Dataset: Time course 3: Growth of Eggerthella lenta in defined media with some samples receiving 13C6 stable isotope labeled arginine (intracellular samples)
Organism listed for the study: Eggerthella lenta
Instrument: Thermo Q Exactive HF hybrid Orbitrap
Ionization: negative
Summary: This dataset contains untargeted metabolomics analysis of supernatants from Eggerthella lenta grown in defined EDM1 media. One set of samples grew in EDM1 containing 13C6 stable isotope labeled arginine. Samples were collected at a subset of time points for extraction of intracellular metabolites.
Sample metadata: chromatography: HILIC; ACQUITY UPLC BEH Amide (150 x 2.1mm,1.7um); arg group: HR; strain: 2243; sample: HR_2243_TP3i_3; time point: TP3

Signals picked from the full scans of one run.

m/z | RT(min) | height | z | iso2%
314.117 | 8.54 | 1.3e5 | 1 | -
331.996 | 8.54 | 1.0e5 | - | -
313.113 | 8.54 | 9.7e4 | - | -
127.051 | 8.54 | 8.9e4 | - | -
231.043 | 8.54 | 8.8e4 | - | -
244.987 | 8.54 | 6.6e4 | - | -
200.997 | 8.54 | 6.4e4 | - | -
332.999 | 8.54 | 5.2e4 | - | -
128.055 | 8.54 | 5.1e4 | - | -
227.985 | 8.54 | 5.0e4 | - | -
182.987 | 8.54 | 4.3e4 | - | -
245.991 | 8.54 | 3.8e4 | - | -
382.104 | 8.54 | 3.8e4 | - | -
265.021 | 8.54 | 3.7e4 | - | -
203.021 | 8.54 | 3.4e4 | - | -
285.990 | 8.54 | 3.4e4 | - | -
284.980 | 8.54 | 3.4e4 | - | -
228.988 | 8.54 | 3.1e4 | - | -
290.992 | 8.54 | 2.9e4 | - | -
381.101 | 8.54 | 2.9e4 | - | -
391.056 | 8.54 | 2.5e4 | - | -
243.039 | 8.54 | 2.4e4 | - | -
392.060 | 8.54 | 2.1e4 | - | -
150.079 | 8.54 | 1.8e4 | - | -
291.996 | 8.54 | 1.7e4 | - | -
147.062 | 8.54 | 1.6e4 | - | -
244.042 | 8.54 | 1.5e4 | - | -
281.037 | 8.55 | 4.8e4 | - | -
204.024 | 8.55 | 2.5e4 | - | -
358.980 | 8.55 | 1.7e4 | - | -
298.027 | 8.55 | 1.6e4 | - | -
285.983 | 8.55 | 1.5e4 | - | -
273.090 | 8.57 | 7.5e4 | - | -
74.025 | 8.57 | 7.2e4 | - | -
350.029 | 8.57 | 3.5e4 | - | -
189.940 | 8.57 | 3.1e4 | - | -
351.033 | 8.57 | 1.8e4 | - | -
233.930 | 8.58 | 1.7e5 | - | -
245.963 | 8.58 | 1.4e5 | 1 | -
188.942 | 8.58 | 1.3e5 | 1 | -
167.980 | 8.58 | 1.2e5 | - | -
272.087 | 8.58 | 1.1e5 | - | -
186.934 | 8.58 | 8.4e4 | - | -
185.947 | 8.58 | 6.1e4 | - | -
149.046 | 8.58 | 4.3e4 | - | -
157.931 | 8.58 | 4.2e4 | - | -
408.059 | 8.58 | 3.6e4 | - | -
362.876 | 8.58 | 3.5e4 | - | -
142.944 | 8.58 | 3.3e4 | - | -
143.952 | 8.58 | 2.9e4 | - | -
222.044 | 8.58 | 2.7e4 | - | -
293.176 | 8.58 | 2.6e4 | - | -
212.990 | 8.58 | 2.5e4 | - | -
409.064 | 8.58 | 2.4e4 | - | -
114.949 | 8.58 | 2.1e4 | - | -
86.025 | 8.58 | 2.1e4 | - | -
117.022 | 8.58 | 1.6e4 | - | -
117.022 | 8.58 | 1.5e4 | - | -
217.064 | 8.59 | 2.1e5 | - | -
203.960 | 8.59 | 1.9e5 | - | -
299.047 | 8.59 | 1.8e5 | 1 | -
159.971 | 8.59 | 1.7e5 | - | -
130.051 | 8.59 | 1.5e5 | - | -
72.009 | 8.59 | 1.5e5 | - | -
367.033 | 8.59 | 1.3e5 | - | -
209.078 | 8.59 | 1.3e5 | - | -
211.990 | 8.59 | 1.2e5 | - | -
350.006 | 8.59 | 1.1e5 | 1 | -
141.960 | 8.59 | 1.1e5 | - | -
262.998 | 8.59 | 1.1e5 | - | -
290.969 | 8.59 | 1.1e5 | 1 | -
342.000 | 8.59 | 7.8e4 | - | -
368.040 | 8.59 | 6.8e4 | - | -
376.990 | 8.59 | 6.6e4 | - | -
436.028 | 8.59 | 6.5e4 | - | -
148.044 | 8.59 | 6.2e4 | - | -
216.067 | 8.59 | 5.6e4 | - | -
242.969 | 8.59 | 5.4e4 | - | -
147.030 | 8.59 | 5.4e4 | - | -
304.001 | 8.59 | 4.7e4 | - | -
203.937 | 8.59 | 4.2e4 | - | -
312.999 | 8.59 | 4.2e4 | - | -
202.012 | 8.59 | 3.6e4 | - | -
116.952 | 8.59 | 3.2e4 | - | -
78.959 | 8.59 | 3.0e4 | - | -
389.014 | 8.59 | 3.0e4 | - | -
411.983 | 8.59 | 2.9e4 | - | -
370.041 | 8.59 | 2.8e4 | - | -
179.056 | 8.59 | 2.5e4 | - | -
290.037 | 8.59 | 2.5e4 | - | -
278.001 | 8.59 | 2.5e4 | - | -
88.004 | 8.59 | 2.2e4 | - | -
257.995 | 8.59 | 1.9e4 | - | -
426.072 | 8.59 | 1.8e4 | - | -
204.961 | 8.59 | 1.8e4 | - | -
101.024 | 8.59 | 1.7e4 | - | -
193.070 | 8.59 | 1.7e4 | - | -
212.131 | 8.59 | 1.6e4 | - | -
105.032 | 8.61 | 8.0e4 | - | -
297.966 | 8.61 | 4.9e4 | - | -
